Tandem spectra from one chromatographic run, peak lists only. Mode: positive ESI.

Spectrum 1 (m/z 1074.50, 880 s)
{mz 120.0796 intensity 219; mz 248.1228 intensity 285; mz 288.1555 intensity 296; mz 398.1978 intensity 176; mz 416.2143 intensity 999; mz 417.2161 intensity 250; mz 702.3422 intensity 415; mz 1050.5493 intensity 187; mz 1051.0297 intensity 173; mz 1051.2018 intensity 191; mz 1051.7953 intensity 203; mz 1051.9849 intensity 200; mz 1052.3643 intensity 176; mz 1053.0995 intensity 225; mz 1053.3345 intensity 261; mz 1054.8381 intensity 204; mz 1058.3990 intensity 191; mz 1060.4451 intensity 195}

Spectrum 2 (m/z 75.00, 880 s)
{mz 50.0144 intensity 37; mz 51.0256 intensity 59; mz 52.9997 intensity 77; mz 53.0361 intensity 93; mz 56.0519 intensity 68; mz 57.0315 intensity 34; mz 58.0272 intensity 59; mz 59.0489 intensity 999; mz 60.0768 intensity 48; mz 61.0291 intensity 148; mz 65.0364 intensity 73; mz 66.0467 intensity 49; mz 69.0433 intensity 200; mz 70.0647 intensity 101; mz 73.0666 intensity 51}

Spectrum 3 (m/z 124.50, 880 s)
{mz 58.0662 intensity 430; mz 59.0492 intensity 619; mz 59.0726 intensity 221; mz 65.0385 intensity 345; mz 70.0670 intensity 151; mz 72.0810 intensity 282; mz 73.0647 intensity 292; mz 77.0391 intensity 234; mz 79.0537 intensity 143; mz 91.0545 intensity 190; mz 95.0860 intensity 194; mz 106.0652 intensity 245; mz 108.0822 intensity 344; mz 114.0919 intensity 172; mz 118.0865 intensity 999; mz 120.0803 intensity 197; mz 121.0359 intensity 250; mz 122.0988 intensity 167}

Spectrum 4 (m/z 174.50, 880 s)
{mz 73.0656 intensity 319; mz 77.0394 intensity 272; mz 84.9605 intensity 333; mz 89.0613 intensity 243; mz 91.0548 intensity 258; mz 93.0713 intensity 264; mz 107.0824 intensity 275; mz 117.0646 intensity 228; mz 128.0591 intensity 231; mz 135.0430 intensity 278; mz 135.1042 intensity 380; mz 149.0240 intensity 777; mz 150.0284 intensity 241; mz 156.0802 intensity 271; mz 158.0930 intensity 242; mz 158.1537 intensity 999; mz 162.1092 intensity 286; mz 163.1316 intensity 348}

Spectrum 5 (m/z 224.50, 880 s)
{mz 55.0544 intensity 165; mz 67.0537 intensity 138; mz 73.0633 intensity 155; mz 79.0533 intensity 138; mz 81.0687 intensity 193; mz 91.0541 intensity 160; mz 95.0827 intensity 172; mz 129.0665 intensity 227; mz 131.0845 intensity 160; mz 143.0809 intensity 163; mz 149.0216 intensity 703; mz 159.0661 intensity 165; mz 165.0548 intensity 221; mz 173.0793 intensity 156; mz 175.1483 intensity 177; mz 205.1572 intensity 999; mz 219.1710 intensity 193; mz 220.1813 intensity 340}

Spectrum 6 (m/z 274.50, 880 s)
{mz 57.0684 intensity 38; mz 81.0692 intensity 26; mz 121.0281 intensity 25; mz 121.1002 intensity 24; mz 133.0982 intensity 38; mz 149.0213 intensity 999; mz 150.0249 intensity 99; mz 205.0860 intensity 87; mz 219.1745 intensity 24; mz 241.1798 intensity 34; mz 251.2019 intensity 28; mz 254.2458 intensity 26; mz 256.2997 intensity 108; mz 257.3008 intensity 26; mz 261.2174 intensity 26; mz 266.1607 intensity 25; mz 270.2786 intensity 25; mz 271.2404 intensity 32}

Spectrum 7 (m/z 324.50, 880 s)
{mz 81.0702 intensity 63; mz 95.0866 intensity 86; mz 113.0614 intensity 77; mz 133.1017 intensity 61; mz 135.1188 intensity 74; mz 261.2224 intensity 119; mz 275.1971 intensity 52; mz 277.2165 intensity 93; mz 279.2356 intensity 999; mz 280.2404 intensity 195; mz 295.2282 intensity 77; mz 297.2466 intensity 123; mz 298.2504 intensity 55; mz 301.2196 intensity 55; mz 309.2054 intensity 86; mz 314.2785 intensity 65; mz 314.3434 intensity 224; mz 315.3470 intensity 60}

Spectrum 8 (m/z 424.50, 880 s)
{mz 105.0698 intensity 692; mz 106.0738 intensity 76; mz 121.0642 intensity 558; mz 129.0544 intensity 93; mz 147.0653 intensity 148; mz 267.1229 intensity 302; mz 268.1268 intensity 72; mz 321.2590 intensity 103; mz 339.2687 intensity 133; mz 387.1805 intensity 858; mz 388.1850 intensity 415; mz 389.1874 intensity 100; mz 404.2067 intensity 88; mz 409.1618 intensity 999; mz 410.1663 intensity 316; mz 414.3005 intensity 967; mz 415.3055 intensity 285; mz 416.3098 intensity 76}

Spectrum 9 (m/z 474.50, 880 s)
{mz 147.0632 intensity 84; mz 215.1777 intensity 79; mz 271.2443 intensity 88; mz 321.2604 intensity 125; mz 339.2651 intensity 202; mz 340.2735 intensity 93; mz 341.0177 intensity 247; mz 414.3018 intensity 999; mz 415.3059 intensity 580; mz 429.0889 intensity 171; mz 432.3107 intensity 300; mz 433.3154 intensity 149; mz 445.1183 intensity 216; mz 446.1264 intensity 104; mz 450.3197 intensity 247; mz 451.3265 intensity 138; mz 454.2859 intensity 83; mz 472.3035 intensity 484}

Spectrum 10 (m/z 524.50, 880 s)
{mz 147.0658 intensity 233; mz 281.0515 intensity 999; mz 282.0520 intensity 479; mz 415.0402 intensity 327; mz 455.3166 intensity 206; mz 463.2809 intensity 208; mz 503.1091 intensity 342; mz 504.1080 intensity 227; mz 507.2807 intensity 240; mz 510.2585 intensity 279; mz 511.2571 intensity 210; mz 513.2580 intensity 239; mz 516.3005 intensity 252; mz 517.2867 intensity 422; mz 519.1359 intensity 447; mz 521.1279 intensity 313; mz 521.2498 intensity 942; mz 522.2532 intensity 203}

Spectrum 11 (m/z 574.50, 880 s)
{mz 180.1028 intensity 999; mz 181.1059 intensity 154; mz 301.1566 intensity 179; mz 302.1576 intensity 56; mz 303.1716 intensity 313; mz 304.1715 intensity 59; mz 305.1878 intensity 516; mz 306.1874 intensity 90; mz 466.2407 intensity 96; mz 470.2729 intensity 103; mz 551.2402 intensity 68; mz 556.3893 intensity 51; mz 557.2818 intensity 91; mz 558.4194 intensity 141; mz 559.2157 intensity 52; mz 559.4242 intensity 64; mz 563.3187 intensity 53; mz 571.2741 intensity 70}

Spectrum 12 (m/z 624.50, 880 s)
{mz 315.1675 intensity 374; mz 327.1609 intensity 160; mz 331.1400 intensity 709; mz 343.1403 intensity 652; mz 355.0674 intensity 378; mz 601.3001 intensity 298; mz 606.2961 intensity 201; mz 610.1875 intensity 596; mz 611.1998 intensity 666; mz 611.2861 intensity 173; mz 612.1907 intensity 362; mz 613.1923 intensity 268; mz 613.2938 intensity 364; mz 615.3074 intensity 306; mz 617.3268 intensity 567; mz 618.3394 intensity 211; mz 619.3495 intensity 999; mz 620.3477 intensity 494}

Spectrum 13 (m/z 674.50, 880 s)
{mz 285.1851 intensity 221; mz 302.2170 intensity 372; mz 341.0126 intensity 319; mz 355.0757 intensity 385; mz 409.1604 intensity 310; mz 429.0919 intensity 344; mz 430.0935 intensity 258; mz 651.3534 intensity 538; mz 652.3428 intensity 367; mz 653.3527 intensity 221; mz 654.3960 intensity 245; mz 655.2944 intensity 277; mz 657.3073 intensity 999; mz 658.2992 intensity 312; mz 659.2952 intensity 245; mz 662.3604 intensity 362; mz 669.2628 intensity 503; mz 671.2588 intensity 248}

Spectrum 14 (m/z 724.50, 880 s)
{mz 409.1618 intensity 999; mz 410.1732 intensity 269; mz 425.1358 intensity 651; mz 426.1346 intensity 159; mz 700.4195 intensity 163; mz 701.3422 intensity 198; mz 702.2382 intensity 158; mz 702.3593 intensity 315; mz 703.3299 intensity 163; mz 705.3456 intensity 269; mz 710.4255 intensity 193; mz 713.3643 intensity 165; mz 715.2507 intensity 158; mz 715.4137 intensity 182; mz 716.3617 intensity 175; mz 717.3532 intensity 277; mz 718.3406 intensity 230; mz 720.4078 intensity 242}

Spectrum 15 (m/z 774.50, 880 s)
{mz 120.0816 intensity 105; mz 387.1827 intensity 126; mz 404.2033 intensity 82; mz 409.1643 intensity 999; mz 410.1676 intensity 199; mz 425.1401 intensity 202; mz 426.1407 intensity 78; mz 755.4691 intensity 69; mz 758.2222 intensity 187; mz 759.2312 intensity 85; mz 760.2055 intensity 80; mz 760.3414 intensity 69; mz 762.4001 intensity 69; mz 763.3901 intensity 115; mz 765.4534 intensity 70; mz 767.4307 intensity 99; mz 771.3434 intensity 89; mz 772.3167 intensity 96}

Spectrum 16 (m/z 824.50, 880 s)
{mz 120.0793 intensity 65; mz 136.0745 intensity 60; mz 416.1570 intensity 28; mz 416.2106 intensity 94; mz 417.2169 intensity 26; mz 425.1356 intensity 999; mz 426.1384 intensity 314; mz 427.1332 intensity 140; mz 428.1382 intensity 33; mz 702.3313 intensity 51; mz 809.3784 intensity 34; mz 811.3086 intensity 50; mz 812.1684 intensity 33; mz 812.3085 intensity 29; mz 816.4417 intensity 26; mz 817.4238 intensity 26; mz 819.3867 intensity 27; mz 822.4498 intensity 33}

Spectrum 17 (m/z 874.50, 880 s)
{mz 86.0972 intensity 239; mz 120.0805 intensity 842; mz 136.0765 intensity 660; mz 147.0766 intensity 253; mz 248.1217 intensity 303; mz 398.2030 intensity 203; mz 409.1643 intensity 225; mz 416.2140 intensity 999; mz 417.2156 intensity 205; mz 425.1351 intensity 344; mz 684.3392 intensity 241; mz 702.3468 intensity 399; mz 851.4259 intensity 240; mz 856.8884 intensity 220; mz 859.1564 intensity 221; mz 859.4341 intensity 220; mz 863.4421 intensity 346; mz 865.4691 intensity 259}

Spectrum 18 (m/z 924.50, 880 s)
{mz 86.0955 intensity 161; mz 120.0795 intensity 559; mz 136.0744 intensity 426; mz 147.0755 intensity 241; mz 248.1242 intensity 407; mz 270.1425 intensity 175; mz 288.1528 intensity 276; mz 398.1952 intensity 285; mz 416.2104 intensity 999; mz 417.2134 intensity 188; mz 544.2706 intensity 161; mz 684.3157 intensity 233; mz 702.3428 intensity 545; mz 703.3362 intensity 276; mz 740.2974 intensity 165; mz 815.4301 intensity 203; mz 816.4491 intensity 170; mz 902.5046 intensity 141}

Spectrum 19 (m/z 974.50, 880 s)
{mz 120.0792 intensity 391; mz 136.0753 intensity 322; mz 147.0749 intensity 242; mz 248.1218 intensity 296; mz 270.1425 intensity 164; mz 288.1524 intensity 268; mz 398.2002 intensity 256; mz 416.2134 intensity 999; mz 417.2167 intensity 199; mz 544.2704 intensity 135; mz 556.2649 intensity 165; mz 645.3192 intensity 120; mz 684.3334 intensity 149; mz 685.3260 intensity 134; mz 702.3309 intensity 537; mz 703.3475 intensity 250; mz 815.4099 intensity 121; mz 944.4672 intensity 165}

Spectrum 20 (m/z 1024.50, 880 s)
{mz 120.0817 intensity 265; mz 136.0765 intensity 227; mz 147.0780 intensity 156; mz 248.1250 intensity 289; mz 270.1434 intensity 154; mz 288.1575 intensity 311; mz 398.1999 intensity 169; mz 416.2139 intensity 999; mz 417.2168 intensity 191; mz 544.2725 intensity 130; mz 556.2675 intensity 145; mz 684.3389 intensity 149; mz 702.3401 intensity 389; mz 703.3477 intensity 126; mz 815.4386 intensity 193; mz 944.4658 intensity 156; mz 1008.5346 intensity 116; mz 1014.5934 intensity 121}

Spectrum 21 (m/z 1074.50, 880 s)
{mz 120.0811 intensity 205; mz 248.1266 intensity 289; mz 288.1589 intensity 335; mz 398.2068 intensity 239; mz 416.2158 intensity 999; mz 417.2201 intensity 267; mz 702.3439 intensity 410; mz 703.3506 intensity 190; mz 1051.1984 intensity 183; mz 1051.6354 intensity 186; mz 1051.9900 intensity 239; mz 1052.2726 intensity 223; mz 1052.4012 intensity 179; mz 1054.4376 intensity 200; mz 1054.7502 intensity 233; mz 1055.9923 intensity 196; mz 1057.0892 intensity 210; mz 1071.5607 intensity 174}

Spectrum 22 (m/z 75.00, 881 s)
{mz 51.0258 intensity 49; mz 53.0011 intensity 137; mz 53.0372 intensity 25; mz 55.0517 intensity 82; mz 56.0539 intensity 32; mz 58.0292 intensity 33; mz 59.0485 intensity 999; mz 60.0490 intensity 169; mz 60.0803 intensity 60; mz 61.0333 intensity 248; mz 65.0381 intensity 27; mz 67.0535 intensity 28; mz 69.0414 intensity 178; mz 70.0631 intensity 57; mz 72.0779 intensity 65}

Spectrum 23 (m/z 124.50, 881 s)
{mz 58.0644 intensity 369; mz 59.0494 intensity 484; mz 59.0721 intensity 183; mz 65.0365 intensity 196; mz 67.0539 intensity 107; mz 72.0816 intensity 217; mz 73.0643 intensity 230; mz 77.0392 intensity 131; mz 85.0314 intensity 102; mz 91.0538 intensity 165; mz 93.0569 intensity 144; mz 94.0645 intensity 108; mz 108.0803 intensity 155; mz 115.0576 intensity 134; mz 118.0861 intensity 999; mz 121.0297 intensity 185; mz 121.0873 intensity 253; mz 122.0955 intensity 96}

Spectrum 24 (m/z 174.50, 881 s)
{mz 73.0656 intensity 497; mz 79.0543 intensity 457; mz 91.0526 intensity 508; mz 105.0696 intensity 344; mz 115.0523 intensity 611; mz 117.0565 intensity 375; mz 121.0728 intensity 590; mz 128.0617 intensity 431; mz 135.0450 intensity 481; mz 135.1023 intensity 414; mz 149.0221 intensity 803; mz 150.0262 intensity 479; mz 157.0807 intensity 404; mz 158.1527 intensity 999; mz 162.1165 intensity 468; mz 163.0409 intensity 514; mz 164.1354 intensity 414; mz 165.0898 intensity 430}

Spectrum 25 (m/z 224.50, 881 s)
{mz 77.0390 intensity 134; mz 91.0507 intensity 162; mz 93.0678 intensity 178; mz 95.0842 intensity 148; mz 119.0852 intensity 158; mz 129.0663 intensity 361; mz 133.0987 intensity 133; mz 140.9983 intensity 172; mz 145.1006 intensity 179; mz 149.0208 intensity 708; mz 159.0642 intensity 328; mz 161.0982 intensity 137; mz 165.0520 intensity 246; mz 205.1559 intensity 999; mz 207.1695 intensity 203; mz 214.0878 intensity 127; mz 217.1026 intensity 202; mz 220.1813 intensity 274}

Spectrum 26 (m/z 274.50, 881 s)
{mz 57.0685 intensity 35; mz 81.0694 intensity 32; mz 121.0288 intensity 33; mz 121.1002 intensity 35; mz 125.0926 intensity 26; mz 133.0973 intensity 31; mz 149.0220 intensity 999; mz 150.0238 intensity 93; mz 201.0459 intensity 30; mz 205.0855 intensity 82; mz 235.1680 intensity 25; mz 237.1880 intensity 32; mz 251.1239 intensity 25; mz 254.2479 intensity 37; mz 256.2984 intensity 103; mz 257.1793 intensity 27; mz 257.2996 intensity 31; mz 270.2850 intensity 38}

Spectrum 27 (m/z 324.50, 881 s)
{mz 81.0681 intensity 55; mz 95.0839 intensity 52; mz 113.0591 intensity 69; mz 133.0983 intensity 98; mz 135.1172 intensity 69; mz 149.1310 intensity 74; mz 261.2211 intensity 79; mz 275.1949 intensity 60; mz 277.2151 intensity 85; mz 279.2317 intensity 999; mz 280.2378 intensity 261; mz 281.2422 intensity 68; mz 293.2146 intensity 73; mz 295.2263 intensity 88; mz 297.2410 intensity 126; mz 311.2301 intensity 55; mz 314.3416 intensity 198; mz 321.2931 intensity 49}

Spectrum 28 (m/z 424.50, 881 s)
{mz 105.0701 intensity 811; mz 106.0745 intensity 110; mz 121.0645 intensity 570; mz 129.0548 intensity 118; mz 147.0660 intensity 162; mz 267.1229 intensity 353; mz 281.1025 intensity 60; mz 321.2561 intensity 75; mz 339.2673 intensity 134; mz 387.1803 intensity 952; mz 388.1849 intensity 338; mz 389.1828 intensity 75; mz 404.2047 intensity 93; mz 409.1621 intensity 999; mz 410.1683 intensity 349; mz 411.1673 intensity 75; mz 414.3008 intensity 873; mz 415.3045 intensity 247}

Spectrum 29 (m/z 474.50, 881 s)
{mz 147.0655 intensity 92; mz 321.2584 intensity 113; mz 339.2676 intensity 164; mz 340.2712 intensity 114; mz 341.0162 intensity 300; mz 414.3007 intensity 999; mz 415.3022 intensity 514; mz 416.3116 intensity 104; mz 429.0899 intensity 183; mz 432.3100 intensity 240; mz 433.3189 intensity 107; mz 445.1201 intensity 190; mz 446.1258 intensity 125; mz 447.1182 intensity 100; mz 450.3182 intensity 258; mz 451.3233 intensity 156; mz 465.3186 intensity 141; mz 472.3049 intensity 546}

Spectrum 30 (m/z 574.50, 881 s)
{mz 180.1022 intensity 999; mz 181.1042 intensity 148; mz 301.1565 intensity 174; mz 303.1698 intensity 235; mz 304.1726 intensity 83; mz 305.1843 intensity 458; mz 306.1859 intensity 98; mz 466.2347 intensity 85; mz 470.2605 intensity 87; mz 555.2800 intensity 45; mz 558.4185 intensity 117; mz 559.2183 intensity 69; mz 560.2181 intensity 45; mz 561.2421 intensity 68; mz 569.3109 intensity 79; mz 570.2961 intensity 55; mz 572.2480 intensity 58; mz 572.3964 intensity 44}

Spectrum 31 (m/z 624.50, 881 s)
{mz 315.1679 intensity 371; mz 327.1661 intensity 215; mz 331.1411 intensity 829; mz 341.1251 intensity 269; mz 343.1430 intensity 780; mz 355.0680 intensity 533; mz 602.1553 intensity 263; mz 606.2972 intensity 210; mz 607.3126 intensity 212; mz 610.1820 intensity 778; mz 611.1783 intensity 451; mz 611.2306 intensity 270; mz 612.1764 intensity 425; mz 615.3079 intensity 217; mz 617.3245 intensity 428; mz 619.3435 intensity 999; mz 620.3494 intensity 539; mz 621.3245 intensity 246}

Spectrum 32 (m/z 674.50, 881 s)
{mz 341.0171 intensity 495; mz 409.1651 intensity 260; mz 429.0888 intensity 311; mz 651.3569 intensity 666; mz 652.3613 intensity 345; mz 653.2723 intensity 246; mz 653.3529 intensity 428; mz 654.3077 intensity 420; mz 654.3770 intensity 246; mz 655.3374 intensity 282; mz 657.2996 intensity 999; mz 658.3344 intensity 348; mz 659.2797 intensity 330; mz 659.3304 intensity 302; mz 660.2743 intensity 275; mz 665.3174 intensity 598; mz 670.3463 intensity 340; mz 671.2808 intensity 573}

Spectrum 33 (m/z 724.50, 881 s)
{mz 409.1626 intensity 967; mz 410.1638 intensity 263; mz 411.1763 intensity 113; mz 425.1348 intensity 999; mz 426.1368 intensity 336; mz 427.1382 intensity 145; mz 701.1709 intensity 180; mz 701.3748 intensity 190; mz 708.4127 intensity 215; mz 710.4294 intensity 105; mz 711.2815 intensity 124; mz 711.4333 intensity 134; mz 713.3821 intensity 130; mz 715.3786 intensity 138; mz 717.3309 intensity 178; mz 720.3683 intensity 106; mz 720.4106 intensity 125; mz 722.4288 intensity 164}

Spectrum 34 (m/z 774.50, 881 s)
{mz 120.0807 intensity 171; mz 387.1775 intensity 134; mz 409.1629 intensity 999; mz 410.1672 intensity 345; mz 425.1359 intensity 302; mz 472.2907 intensity 113; mz 757.3695 intensity 131; mz 758.2238 intensity 204; mz 759.2195 intensity 187; mz 760.2269 intensity 110; mz 762.1982 intensity 110; mz 762.4497 intensity 119; mz 763.3973 intensity 145; mz 764.4439 intensity 107; mz 765.3692 intensity 128; mz 768.4854 intensity 201; mz 770.1396 intensity 119; mz 770.5140 intensity 120}

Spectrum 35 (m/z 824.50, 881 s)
{mz 86.0977 intensity 37; mz 120.0816 intensity 101; mz 136.0761 intensity 91; mz 248.1269 intensity 35; mz 355.0792 intensity 35; mz 398.1966 intensity 41; mz 409.1681 intensity 34; mz 416.2186 intensity 123; mz 425.1397 intensity 999; mz 426.1434 intensity 277; mz 427.1393 intensity 90; mz 803.4030 intensity 68; mz 805.4557 intensity 34; mz 811.3014 intensity 46; mz 812.4651 intensity 38; mz 816.4347 intensity 39; mz 816.9110 intensity 42; mz 822.7454 intensity 43}

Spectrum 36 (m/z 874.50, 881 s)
{mz 120.0814 intensity 666; mz 136.0756 intensity 444; mz 147.0768 intensity 207; mz 248.1245 intensity 332; mz 288.1559 intensity 207; mz 398.1986 intensity 392; mz 409.1700 intensity 234; mz 416.2156 intensity 999; mz 417.2242 intensity 291; mz 425.1408 intensity 484; mz 556.2780 intensity 210; mz 645.3286 intensity 278; mz 684.3303 intensity 238; mz 702.3462 intensity 466; mz 703.3601 intensity 203; mz 815.4396 intensity 230; mz 860.4797 intensity 285; mz 869.5328 intensity 219}

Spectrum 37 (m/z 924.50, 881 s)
{mz 120.0814 intensity 482; mz 136.0761 intensity 385; mz 147.0773 intensity 202; mz 248.1262 intensity 384; mz 270.1466 intensity 168; mz 288.1568 intensity 192; mz 398.2052 intensity 283; mz 416.2167 intensity 999; mz 417.2167 intensity 248; mz 544.2731 intensity 168; mz 556.2779 intensity 190; mz 684.3380 intensity 277; mz 702.3456 intensity 537; mz 703.3437 intensity 201; mz 815.4306 intensity 250; mz 816.4352 intensity 159; mz 915.4880 intensity 184; mz 921.4602 intensity 243}

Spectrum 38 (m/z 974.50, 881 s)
{mz 86.0973 intensity 142; mz 120.0814 intensity 340; mz 136.0768 intensity 350; mz 147.0767 intensity 245; mz 248.1246 intensity 351; mz 270.1465 intensity 177; mz 288.1564 intensity 329; mz 398.2034 intensity 207; mz 416.2167 intensity 999; mz 417.2218 intensity 249; mz 556.2791 intensity 158; mz 666.3174 intensity 127; mz 684.3295 intensity 139; mz 702.3430 intensity 456; mz 703.3563 intensity 218; mz 780.3915 intensity 129; mz 815.4305 intensity 126; mz 944.4855 intensity 145}

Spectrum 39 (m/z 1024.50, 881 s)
{mz 120.0823 intensity 235; mz 136.0762 intensity 239; mz 147.0781 intensity 185; mz 248.1260 intensity 303; mz 270.1485 intensity 170; mz 288.1599 intensity 291; mz 398.2079 intensity 214; mz 416.2177 intensity 999; mz 417.2208 intensity 305; mz 556.2769 intensity 176; mz 684.3384 intensity 203; mz 702.3487 intensity 526; mz 703.3578 intensity 161; mz 815.4357 intensity 209; mz 944.4720 intensity 152; mz 1014.4887 intensity 129; mz 1015.6705 intensity 133; mz 1020.6411 intensity 134}

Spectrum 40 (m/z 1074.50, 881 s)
{mz 120.0808 intensity 208; mz 136.0744 intensity 218; mz 248.1245 intensity 318; mz 270.1420 intensity 213; mz 288.1551 intensity 471; mz 398.2032 intensity 198; mz 416.2130 intensity 999; mz 417.2150 intensity 363; mz 645.3176 intensity 184; mz 702.3480 intensity 491; mz 703.3430 intensity 207; mz 1050.8235 intensity 242; mz 1051.6414 intensity 190; mz 1052.1807 intensity 341; mz 1053.2571 intensity 330; mz 1054.4033 intensity 292; mz 1055.5822 intensity 201; mz 1067.3964 intensity 184}

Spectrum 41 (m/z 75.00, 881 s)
{mz 53.0027 intensity 162; mz 53.0396 intensity 76; mz 55.0519 intensity 26; mz 58.8686 intensity 44; mz 59.0497 intensity 999; mz 60.0501 intensity 53; mz 60.0841 intensity 22; mz 61.0320 intensity 147; mz 65.0367 intensity 67; mz 69.0462 intensity 138; mz 72.0799 intensity 47; mz 73.0660 intensity 41}

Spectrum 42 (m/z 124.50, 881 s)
{mz 55.0525 intensity 185; mz 57.0691 intensity 217; mz 58.0641 intensity 669; mz 59.0483 intensity 607; mz 59.0717 intensity 360; mz 65.0382 intensity 336; mz 72.0798 intensity 219; mz 73.0631 intensity 405; mz 77.0387 intensity 317; mz 91.0523 intensity 221; mz 93.0543 intensity 182; mz 106.0621 intensity 195; mz 108.0800 intensity 179; mz 109.0084 intensity 242; mz 114.0945 intensity 229; mz 118.0841 intensity 999; mz 121.0264 intensity 312; mz 122.0961 intensity 266}

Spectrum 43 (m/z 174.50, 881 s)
{mz 55.0517 intensity 239; mz 67.0535 intensity 234; mz 73.0631 intensity 287; mz 121.0635 intensity 276; mz 130.0669 intensity 258; mz 135.0440 intensity 292; mz 135.0987 intensity 262; mz 142.0705 intensity 219; mz 149.0229 intensity 999; mz 153.0703 intensity 217; mz 157.0869 intensity 252; mz 158.1526 intensity 919; mz 159.0767 intensity 338; mz 161.0983 intensity 318; mz 162.1083 intensity 340; mz 163.0421 intensity 279; mz 163.1200 intensity 224; mz 171.1481 intensity 241}

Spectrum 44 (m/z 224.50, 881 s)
{mz 77.0392 intensity 273; mz 81.0695 intensity 179; mz 93.0700 intensity 254; mz 95.0865 intensity 235; mz 119.0885 intensity 177; mz 129.0710 intensity 201; mz 133.1033 intensity 187; mz 149.0244 intensity 889; mz 159.0673 intensity 276; mz 161.0975 intensity 210; mz 165.0560 intensity 238; mz 205.1597 intensity 999; mz 206.1624 intensity 227; mz 207.1752 intensity 299; mz 209.1239 intensity 174; mz 211.1732 intensity 295; mz 217.1091 intensity 222; mz 220.1864 intensity 330}

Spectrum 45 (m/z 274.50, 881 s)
{mz 57.0689 intensity 28; mz 81.0691 intensity 29; mz 121.0286 intensity 29; mz 131.0830 intensity 26; mz 133.1011 intensity 28; mz 149.0239 intensity 999; mz 150.0272 intensity 111; mz 201.0495 intensity 31; mz 205.0871 intensity 67; mz 209.1182 intensity 127; mz 226.1178 intensity 24; mz 239.1432 intensity 33; mz 254.2482 intensity 36; mz 255.1763 intensity 25; mz 256.2995 intensity 95; mz 261.2245 intensity 31; mz 265.1834 intensity 27; mz 271.2467 intensity 32}

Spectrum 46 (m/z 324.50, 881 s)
{mz 67.0543 intensity 70; mz 69.0707 intensity 73; mz 81.0711 intensity 101; mz 95.0855 intensity 109; mz 112.8964 intensity 69; mz 113.0595 intensity 72; mz 119.0842 intensity 84; mz 131.0868 intensity 100; mz 135.1177 intensity 87; mz 167.1109 intensity 67; mz 261.2211 intensity 88; mz 277.2184 intensity 105; mz 279.2340 intensity 999; mz 280.2397 intensity 206; mz 295.2195 intensity 99; mz 297.2461 intensity 124; mz 298.2521 intensity 66; mz 314.3435 intensity 220}

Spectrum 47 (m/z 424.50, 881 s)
{mz 105.0708 intensity 707; mz 106.0746 intensity 75; mz 121.0655 intensity 560; mz 122.0685 intensity 60; mz 129.0544 intensity 124; mz 147.0672 intensity 136; mz 267.1240 intensity 332; mz 281.1018 intensity 71; mz 321.2574 intensity 111; mz 339.2682 intensity 156; mz 387.1816 intensity 999; mz 388.1855 intensity 342; mz 389.1894 intensity 72; mz 404.2061 intensity 103; mz 409.1639 intensity 966; mz 410.1681 intensity 314; mz 414.3028 intensity 841; mz 415.3039 intensity 228}

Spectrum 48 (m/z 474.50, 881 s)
{mz 147.0654 intensity 113; mz 321.2499 intensity 159; mz 339.2658 intensity 119; mz 340.2703 intensity 106; mz 341.0200 intensity 249; mz 342.0180 intensity 109; mz 414.3005 intensity 999; mz 415.3010 intensity 531; mz 429.0855 intensity 199; mz 432.3079 intensity 224; mz 433.3097 intensity 146; mz 445.1192 intensity 257; mz 446.1173 intensity 107; mz 450.3191 intensity 203; mz 451.3311 intensity 102; mz 463.2522 intensity 116; mz 467.2430 intensity 135; mz 472.3041 intensity 663}

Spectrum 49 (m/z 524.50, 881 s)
{mz 281.0546 intensity 999; mz 282.0551 intensity 304; mz 415.0412 intensity 306; mz 463.2850 intensity 192; mz 501.2965 intensity 311; mz 502.2960 intensity 191; mz 503.1089 intensity 316; mz 505.2799 intensity 416; mz 511.2691 intensity 327; mz 513.2547 intensity 429; mz 514.2670 intensity 223; mz 516.3019 intensity 526; mz 517.2972 intensity 861; mz 518.2994 intensity 309; mz 519.1389 intensity 427; mz 519.3083 intensity 266; mz 521.2482 intensity 822; mz 522.2626 intensity 207}

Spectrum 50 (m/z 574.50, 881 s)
{mz 180.1018 intensity 999; mz 181.1058 intensity 153; mz 301.1547 intensity 170; mz 303.1729 intensity 286; mz 304.1743 intensity 56; mz 305.1854 intensity 479; mz 306.1916 intensity 90; mz 466.2339 intensity 57; mz 470.2661 intensity 68; mz 541.3981 intensity 60; mz 551.2421 intensity 82; mz 553.2925 intensity 63; mz 555.2692 intensity 62; mz 557.2971 intensity 57; mz 558.4136 intensity 89; mz 559.2289 intensity 56; mz 561.2643 intensity 68; mz 569.3085 intensity 91}

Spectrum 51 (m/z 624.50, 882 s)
{mz 315.1693 intensity 274; mz 331.1419 intensity 630; mz 343.1405 intensity 703; mz 355.0683 intensity 540; mz 356.0660 intensity 255; mz 602.1592 intensity 200; mz 606.2935 intensity 239; mz 607.3126 intensity 229; mz 610.1907 intensity 863; mz 611.1846 intensity 567; mz 611.2489 intensity 404; mz 612.1756 intensity 373; mz 612.3188 intensity 197; mz 613.3007 intensity 283; mz 615.3173 intensity 351; mz 617.3232 intensity 498; mz 619.3505 intensity 999; mz 620.3465 intensity 636}

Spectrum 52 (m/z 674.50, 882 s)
{mz 341.0228 intensity 250; mz 355.0729 intensity 262; mz 369.1051 intensity 221; mz 409.1586 intensity 330; mz 425.1368 intensity 322; mz 429.0897 intensity 470; mz 430.0906 intensity 507; mz 637.3510 intensity 221; mz 651.3549 intensity 423; mz 652.3521 intensity 277; mz 653.2455 intensity 269; mz 657.3035 intensity 999; mz 658.2793 intensity 374; mz 658.4367 intensity 303; mz 659.3682 intensity 453; mz 660.3489 intensity 217; mz 661.3484 intensity 383; mz 672.3032 intensity 211}

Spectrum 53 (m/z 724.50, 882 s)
{mz 409.1643 intensity 999; mz 410.1635 intensity 201; mz 425.1393 intensity 491; mz 701.2031 intensity 284; mz 702.3467 intensity 131; mz 703.3641 intensity 233; mz 705.3196 intensity 136; mz 705.3658 intensity 216; mz 707.3858 intensity 148; mz 708.4033 intensity 319; mz 709.4377 intensity 136; mz 711.4307 intensity 154; mz 715.3557 intensity 149; mz 717.3454 intensity 327; mz 718.3593 intensity 137; mz 719.3759 intensity 178; mz 721.3050 intensity 144; mz 722.4301 intensity 184}

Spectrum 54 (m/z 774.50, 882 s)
{mz 120.0821 intensity 168; mz 387.1840 intensity 189; mz 409.1678 intensity 999; mz 410.1694 intensity 225; mz 416.2218 intensity 167; mz 425.1392 intensity 292; mz 753.3381 intensity 218; mz 756.4786 intensity 141; mz 758.2281 intensity 344; mz 759.2224 intensity 186; mz 759.4001 intensity 180; mz 761.2299 intensity 158; mz 761.4480 intensity 169; mz 762.4460 intensity 147; mz 763.4117 intensity 226; mz 765.3818 intensity 135; mz 766.4452 intensity 192; mz 770.4932 intensity 165}

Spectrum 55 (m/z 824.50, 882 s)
{mz 86.0952 intensity 121; mz 120.0806 intensity 288; mz 136.0761 intensity 266; mz 147.0764 intensity 112; mz 248.1252 intensity 176; mz 398.2048 intensity 93; mz 416.2164 intensity 405; mz 425.1375 intensity 999; mz 426.1354 intensity 452; mz 427.1353 intensity 145; mz 526.2458 intensity 88; mz 684.3342 intensity 92; mz 685.3327 intensity 90; mz 702.3448 intensity 210; mz 811.4262 intensity 90; mz 817.4404 intensity 98; mz 818.4733 intensity 128; mz 819.4482 intensity 91}

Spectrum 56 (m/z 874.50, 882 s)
{mz 86.0978 intensity 235; mz 120.0820 intensity 800; mz 130.0534 intensity 227; mz 136.0771 intensity 532; mz 147.0787 intensity 391; mz 248.1263 intensity 397; mz 398.2065 intensity 325; mz 399.2072 intensity 254; mz 416.2177 intensity 999; mz 417.2219 intensity 333; mz 425.1408 intensity 259; mz 544.2844 intensity 249; mz 684.3358 intensity 250; mz 702.3442 intensity 513; mz 703.3564 intensity 293; mz 740.2905 intensity 249; mz 815.4351 intensity 235; mz 816.4210 intensity 273}

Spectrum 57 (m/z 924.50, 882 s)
{mz 86.0970 intensity 159; mz 120.0813 intensity 587; mz 136.0755 intensity 401; mz 147.0754 intensity 264; mz 248.1259 intensity 356; mz 270.1451 intensity 178; mz 288.1552 intensity 246; mz 398.2042 intensity 320; mz 416.2148 intensity 999; mz 417.2162 intensity 225; mz 556.2755 intensity 177; mz 684.3223 intensity 181; mz 702.3350 intensity 658; mz 703.3423 intensity 206; mz 740.3211 intensity 243; mz 815.4138 intensity 243; mz 816.4363 intensity 208; mz 915.4648 intensity 156}

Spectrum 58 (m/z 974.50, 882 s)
{mz 120.0819 intensity 328; mz 136.0763 intensity 235; mz 147.0779 intensity 210; mz 248.1254 intensity 291; mz 288.1558 intensity 276; mz 398.2105 intensity 220; mz 416.2193 intensity 999; mz 417.2208 intensity 225; mz 544.2715 intensity 123; mz 556.2772 intensity 164; mz 645.3187 intensity 192; mz 684.3394 intensity 157; mz 702.3497 intensity 360; mz 703.3505 intensity 212; mz 815.4409 intensity 159; mz 816.4382 intensity 118; mz 944.4882 intensity 128; mz 968.5115 intensity 113}

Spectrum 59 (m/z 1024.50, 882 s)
{mz 120.0800 intensity 290; mz 136.0753 intensity 256; mz 147.0758 intensity 191; mz 248.1253 intensity 339; mz 270.1443 intensity 221; mz 288.1559 intensity 260; mz 398.1991 intensity 214; mz 416.2162 intensity 999; mz 417.2157 intensity 292; mz 544.2751 intensity 162; mz 556.2765 intensity 124; mz 684.3284 intensity 200; mz 702.3453 intensity 483; mz 703.3417 intensity 142; mz 815.4238 intensity 215; mz 1009.7778 intensity 125; mz 1022.6014 intensity 123}

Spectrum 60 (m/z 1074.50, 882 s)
{mz 120.0792 intensity 236; mz 147.0751 intensity 236; mz 248.1245 intensity 321; mz 288.1555 intensity 402; mz 416.2146 intensity 999; mz 417.2213 intensity 256; mz 702.3441 intensity 642; mz 1050.8403 intensity 211; mz 1051.7719 intensity 219; mz 1052.1005 intensity 308; mz 1052.2228 intensity 277; mz 1053.1603 intensity 250; mz 1054.0026 intensity 223; mz 1054.4935 intensity 285; mz 1054.7070 intensity 305; mz 1059.2848 intensity 197; mz 1060.3927 intensity 246; mz 1063.0514 intensity 224}

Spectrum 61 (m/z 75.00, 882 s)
{mz 51.0221 intensity 63; mz 53.0025 intensity 104; mz 53.0353 intensity 59; mz 54.0296 intensity 30; mz 58.0250 intensity 93; mz 59.0483 intensity 999; mz 60.0539 intensity 27; mz 60.0798 intensity 58; mz 61.0252 intensity 21; mz 61.0390 intensity 48; mz 65.0361 intensity 49; mz 69.0441 intensity 175; mz 70.0643 intensity 23; mz 71.0465 intensity 34; mz 72.0439 intensity 46; mz 72.0801 intensity 46}

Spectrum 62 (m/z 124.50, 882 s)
{mz 51.0220 intensity 116; mz 58.0645 intensity 680; mz 59.0472 intensity 494; mz 59.0706 intensity 171; mz 65.0371 intensity 335; mz 67.0537 intensity 132; mz 69.0675 intensity 124; mz 72.0791 intensity 159; mz 73.0633 intensity 307; mz 77.0372 intensity 181; mz 79.0499 intensity 144; mz 91.0531 intensity 167; mz 92.0470 intensity 173; mz 108.0768 intensity 142; mz 115.0531 intensity 126; mz 118.0847 intensity 999; mz 121.0260 intensity 185; mz 121.0970 intensity 130}

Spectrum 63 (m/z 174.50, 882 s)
{mz 73.0647 intensity 321; mz 81.0694 intensity 382; mz 91.0528 intensity 408; mz 105.0707 intensity 304; mz 119.0839 intensity 379; mz 133.0688 intensity 372; mz 135.0458 intensity 619; mz 135.1082 intensity 404; mz 137.0587 intensity 307; mz 149.0245 intensity 832; mz 149.1210 intensity 372; mz 152.1433 intensity 517; mz 153.0939 intensity 312; mz 158.1533 intensity 999; mz 159.0806 intensity 307; mz 161.0919 intensity 322; mz 162.1086 intensity 531; mz 163.0379 intensity 312}

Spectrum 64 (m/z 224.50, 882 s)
{mz 93.0707 intensity 183; mz 95.0859 intensity 280; mz 109.1031 intensity 206; mz 121.0671 intensity 189; mz 141.0018 intensity 234; mz 146.0711 intensity 198; mz 149.0243 intensity 950; mz 159.0648 intensity 312; mz 165.0563 intensity 178; mz 175.1485 intensity 202; mz 177.1255 intensity 189; mz 183.0830 intensity 196; mz 205.1598 intensity 999; mz 207.1669 intensity 204; mz 209.1188 intensity 369; mz 219.1755 intensity 184; mz 220.1843 intensity 412; mz 222.1105 intensity 184}

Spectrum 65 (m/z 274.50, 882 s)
{mz 57.0698 intensity 39; mz 81.0705 intensity 23; mz 121.0297 intensity 29; mz 139.0400 intensity 22; mz 149.0242 intensity 999; mz 150.0268 intensity 123; mz 153.0549 intensity 29; mz 201.0443 intensity 26; mz 205.0872 intensity 81; mz 209.1181 intensity 210; mz 210.1226 intensity 33; mz 227.1988 intensity 28; mz 235.1709 intensity 41; mz 250.1788 intensity 25; mz 251.1285 intensity 48; mz 254.2475 intensity 82; mz 256.2999 intensity 64; mz 259.2054 intensity 26}

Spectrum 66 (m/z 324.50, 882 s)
{mz 113.0599 intensity 89; mz 133.0956 intensity 65; mz 261.2275 intensity 65; mz 275.2024 intensity 80; mz 277.2188 intensity 144; mz 279.2341 intensity 999; mz 280.2389 intensity 196; mz 293.2192 intensity 74; mz 295.2289 intensity 104; mz 296.2348 intensity 83; mz 297.2441 intensity 225; mz 298.2473 intensity 85; mz 309.2064 intensity 78; mz 312.3289 intensity 82; mz 314.2738 intensity 89; mz 314.3471 intensity 171; mz 315.3429 intensity 75; mz 317.1171 intensity 70}

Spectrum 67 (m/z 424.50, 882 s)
{mz 69.0334 intensity 79; mz 105.0689 intensity 699; mz 121.0645 intensity 564; mz 129.0540 intensity 134; mz 147.0640 intensity 149; mz 185.1185 intensity 104; mz 267.1215 intensity 330; mz 321.2621 intensity 78; mz 339.2677 intensity 103; mz 387.1788 intensity 999; mz 388.1826 intensity 396; mz 389.1847 intensity 77; mz 404.2064 intensity 114; mz 409.1619 intensity 739; mz 410.1648 intensity 244; mz 411.1685 intensity 65; mz 414.2997 intensity 687; mz 415.3025 intensity 214}

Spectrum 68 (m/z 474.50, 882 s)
{mz 147.0653 intensity 170; mz 281.2493 intensity 131; mz 299.2578 intensity 133; mz 321.2552 intensity 192; mz 339.2701 intensity 258; mz 341.0213 intensity 462; mz 414.3020 intensity 999; mz 415.3046 intensity 593; mz 429.0873 intensity 198; mz 432.3148 intensity 268; mz 445.1242 intensity 302; mz 446.1195 intensity 131; mz 450.3282 intensity 216; mz 463.2622 intensity 155; mz 464.2649 intensity 175; mz 465.2829 intensity 140; mz 469.2754 intensity 136; mz 472.3067 intensity 649}

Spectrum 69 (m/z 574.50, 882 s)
{mz 180.1012 intensity 999; mz 181.1034 intensity 182; mz 301.1510 intensity 160; mz 303.1687 intensity 309; mz 304.1757 intensity 99; mz 305.1865 intensity 399; mz 306.1865 intensity 50; mz 363.2929 intensity 64; mz 466.2382 intensity 61; mz 470.2626 intensity 89; mz 556.2921 intensity 58; mz 558.4145 intensity 55; mz 563.3386 intensity 52; mz 565.2492 intensity 70; mz 567.3281 intensity 59; mz 569.3124 intensity 49; mz 571.3093 intensity 70; mz 572.2797 intensity 71}

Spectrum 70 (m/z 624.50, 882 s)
{mz 315.1704 intensity 305; mz 327.1708 intensity 191; mz 331.1463 intensity 585; mz 341.1270 intensity 194; mz 343.1434 intensity 635; mz 344.1459 intensity 210; mz 355.0719 intensity 416; mz 356.0700 intensity 156; mz 601.3038 intensity 206; mz 607.3022 intensity 215; mz 610.1824 intensity 613; mz 611.1916 intensity 477; mz 612.1907 intensity 297; mz 613.2999 intensity 266; mz 615.3132 intensity 360; mz 617.3279 intensity 457; mz 619.3477 intensity 999; mz 620.3499 intensity 430}

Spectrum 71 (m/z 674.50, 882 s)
{mz 254.2476 intensity 510; mz 272.2596 intensity 285; mz 341.0191 intensity 229; mz 425.1327 intensity 193; mz 429.0866 intensity 227; mz 526.2386 intensity 187; mz 651.3496 intensity 423; mz 652.3672 intensity 196; mz 655.2914 intensity 269; mz 657.2867 intensity 999; mz 658.3051 intensity 324; mz 658.4272 intensity 227; mz 659.4313 intensity 245; mz 663.3928 intensity 191; mz 665.3497 intensity 198; mz 666.3367 intensity 217; mz 669.2707 intensity 313; mz 670.2313 intensity 192}

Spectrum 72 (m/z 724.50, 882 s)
{mz 409.1623 intensity 999; mz 410.1666 intensity 393; mz 425.1357 intensity 729; mz 702.3524 intensity 752; mz 703.3605 intensity 360; mz 703.4504 intensity 455; mz 706.3640 intensity 536; mz 708.3964 intensity 295; mz 709.3690 intensity 392; mz 712.2545 intensity 318; mz 713.3710 intensity 625; mz 714.4040 intensity 328; mz 715.3475 intensity 341; mz 716.3594 intensity 339; mz 717.3469 intensity 562; mz 719.3579 intensity 496; mz 721.3952 intensity 418; mz 722.3262 intensity 309}

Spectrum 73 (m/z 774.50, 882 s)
{mz 120.0795 intensity 288; mz 136.0760 intensity 187; mz 388.1870 intensity 209; mz 409.1632 intensity 999; mz 410.1731 intensity 262; mz 425.1326 intensity 518; mz 481.2166 intensity 221; mz 702.3420 intensity 183; mz 751.4745 intensity 162; mz 753.0691 intensity 196; mz 753.3782 intensity 229; mz 755.6857 intensity 163; mz 758.2296 intensity 223; mz 759.2242 intensity 224; mz 767.1373 intensity 191; mz 767.3085 intensity 217; mz 770.4579 intensity 171; mz 772.3517 intensity 150}

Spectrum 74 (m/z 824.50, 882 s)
{mz 120.0806 intensity 285; mz 136.0765 intensity 186; mz 248.1269 intensity 92; mz 416.2139 intensity 250; mz 425.1403 intensity 999; mz 426.1386 intensity 289; mz 427.1370 intensity 137; mz 702.3444 intensity 116; mz 801.4199 intensity 92; mz 803.3669 intensity 97; mz 804.3808 intensity 99; mz 807.4317 intensity 100; mz 810.8235 intensity 110; mz 812.5160 intensity 97; mz 815.4360 intensity 143; mz 816.4270 intensity 120; mz 819.4104 intensity 105; mz 822.4500 intensity 106}

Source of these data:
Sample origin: Homo sapiens
Instrument: TripleTOF 5600+
Clinical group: NASH with hepatocellular carcinoma
Material: serum
Method: SWATH positive mode
Title: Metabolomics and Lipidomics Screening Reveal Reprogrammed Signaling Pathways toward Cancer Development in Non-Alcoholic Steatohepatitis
